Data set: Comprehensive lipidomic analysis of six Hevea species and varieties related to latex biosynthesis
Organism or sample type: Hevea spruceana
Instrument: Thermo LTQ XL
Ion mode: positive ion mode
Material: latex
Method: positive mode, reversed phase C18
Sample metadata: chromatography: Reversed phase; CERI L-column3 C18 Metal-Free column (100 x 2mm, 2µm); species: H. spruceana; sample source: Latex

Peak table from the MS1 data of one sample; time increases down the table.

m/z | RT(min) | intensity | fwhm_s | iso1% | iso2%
767.3 | 20.94 | 3.2e3 | 156 | - | -
793.2 | 20.94 | 3.1e3 | 110 | - | -
231.0 | 20.94 | 2.6e3 | 37 | - | -
874.7 | 21.08 | 4.8e3 | 16 | - | -
728.6 | 21.08 | 4.2e3 | 49 | - | -
487.3 | 21.08 | 3.6e3 | 37 | - | -
349.2 | 21.08 | 3.4e3 | 33 | - | -
992.8 | 21.14 | 8.3e3 | 25 | - | -
770.6 | 21.14 | 8.1e3 | 21 | - | -
603.5 | 21.14 | 2.5e3 | 41 | - | -
415.0 | 21.28 | 6.8e3 | 155 | - | -
281.1 | 21.28 | 5.5e3 | 82 | - | -
761.6 | 21.35 | 8.2e3 | 25 | - | -
716.2 | 21.42 | 6.9e3 | 201 | - | -
519.2 | 21.42 | 4.4e3 | 119 | - | -
483.4 | 21.42 | 3.8e3 | 41 | - | -
591.5 | 21.42 | 3.3e3 | 25 | - | -
791.4 | 21.42 | 3.0e3 | 33 | - | -
664.6 | 21.49 | 6.2e3 | 16 | - | -
577.5 | 21.49 | 5.3e3 | 25 | - | -
808.2 | 21.49 | 5.1e3 | 102 | - | -
667.6 | 21.49 | 3.0e3 | 21 | - | -
864.6 | 21.56 | 7.4e3 | 16 | - | -
646.6 | 21.56 | 5.9e3 | 16 | - | -
1005.3 | 21.56 | 4.0e3 | 123 | - | -
227.0 | 21.56 | 2.8e3 | 41 | - | -
311.3 | 21.56 | 1.7e3 | 41 | - | -
219.2 | 21.62 | 5.1e3 | 70 | - | -
669.6 | 21.62 | 5.0e3 | 29 | - | -
1295.3 | 21.62 | 4.8e3 | 29 | 80 | -
596.2 | 21.62 | 3.3e3 | 86 | - | -
896.7 | 21.69 | 5.7e3 | 16 | - | -
726.6 | 21.76 | 8.5e3 | 20 | - | -
359.0 | 21.76 | 6.0e3 | 197 | - | -
1079.3 | 21.83 | 3.6e3 | 176 | - | -
905.2 | 21.83 | 2.9e3 | 29 | - | -
721.6 | 21.83 | 2.6e3 | 16 | - | -
830.7 | 21.90 | 6.0e3 | 25 | - | -
770.6 | 21.90 | 4.9e3 | 61 | - | -
591.4 | 22.03 | 8.7e3 | 12 | - | -
519.2 | 22.03 | 5.1e3 | 74 | - | -
249.1 | 22.03 | 3.0e3 | 90 | - | -
305.2 | 22.10 | 6.9e3 | 12 | - | -
899.7 | 22.10 | 3.8e3 | 16 | - | -
498.2 | 22.10 | 2.6e3 | 74 | - | -
221.1 | 22.17 | 5.1e3 | 49 | - | -
281.0 | 22.17 | 4.5e3 | 188 | - | -
652.6 | 22.17 | 4.3e3 | 24 | - | -
415.1 | 22.24 | 5.6e3 | 90 | - | -
577.1 | 22.24 | 5.4e3 | 29 | - | -
697.2 | 22.31 | 9.5e3 | 204 | - | -
790.4 | 22.31 | 5.9e3 | 86 | - | -
1369.4 | 22.31 | 4.8e3 | 20 | 86 | -
798.7 | 22.31 | 4.1e3 | 66 | - | -
1031.5 | 22.31 | 2.8e3 | 65 | - | -
371.1 | 22.37 | 6.8e3 | 61 | - | -
401.1 | 22.37 | 5.8e3 | 61 | - | -
836.3 | 22.37 | 3.8e3 | 119 | - | -
349.2 | 22.37 | 3.7e3 | 82 | - | -
975.3 | 22.37 | 3.6e3 | 29 | - | -
504.1 | 22.37 | 3.4e3 | 33 | - | -
842.7 | 22.37 | 2.8e3 | 25 | - | -
1258.6 | 22.44 | 9.0e3 | 156 | - | -
784.7 | 22.44 | 8.8e3 | 21 | - | -
789.6 | 22.44 | 6.7e3 | 25 | - | -
219.2 | 22.44 | 4.8e3 | 20 | - | -
737.2 | 22.44 | 3.7e3 | 156 | - | -
905.2 | 22.44 | 3.7e3 | 49 | - | -
876.6 | 22.51 | 6.9e3 | 33 | - | -
698.2 | 22.51 | 4.6e3 | 184 | - | -
297.1 | 22.51 | 3.7e3 | 127 | - | -
225.0 | 22.51 | 3.5e3 | 152 | - | -
740.6 | 22.58 | 5.7e3 | 25 | - | -
579.5 | 22.58 | 4.8e3 | 33 | - | -
928.3 | 22.58 | 3.0e3 | 66 | - | -
661.5 | 22.65 | 8.0e3 | 16 | 46 | -
762.3 | 22.65 | 6.4e3 | 98 | - | -
768.5 | 22.65 | 5.7e3 | 16 | - | -
532.4 | 22.65 | 5.1e3 | 102 | - | -
487.3 | 22.65 | 3.3e3 | 49 | - | -
331.2 | 22.72 | 4.2e3 | 180 | - | -
1080.3 | 22.72 | 3.4e3 | 115 | - | -
596.2 | 22.72 | 3.1e3 | 29 | - | -
885.3 | 22.72 | 3.0e3 | 25 | - | -
813.2 | 22.78 | 6.2e3 | 90 | - | -
793.2 | 22.78 | 3.3e3 | 57 | - | -
1259.6 | 22.85 | 8.1e3 | 102 | - | -
709.6 | 22.85 | 5.4e3 | 25 | - | -
836.3 | 22.85 | 2.5e3 | 29 | - | -
745.3 | 22.92 | 5.2e3 | 78 | - | -
927.2 | 22.92 | 4.3e3 | 119 | - | -
870.7 | 22.92 | 3.9e3 | 37 | - | -
789.2 | 22.92 | 3.9e3 | 115 | - | -
341.1 | 22.99 | 6.8e3 | 61 | - | -
503.1 | 22.99 | 5.8e3 | 127 | 46 | -
415.1 | 22.99 | 4.3e3 | 49 | - | -
221.1 | 22.99 | 4.2e3 | 16 | - | -
724.9 | 22.99 | 2.4e3 | 53 | - | -
281.1 | 23.06 | 5.6e3 | 16 | - | -
401.1 | 23.06 | 5.0e3 | 33 | - | -
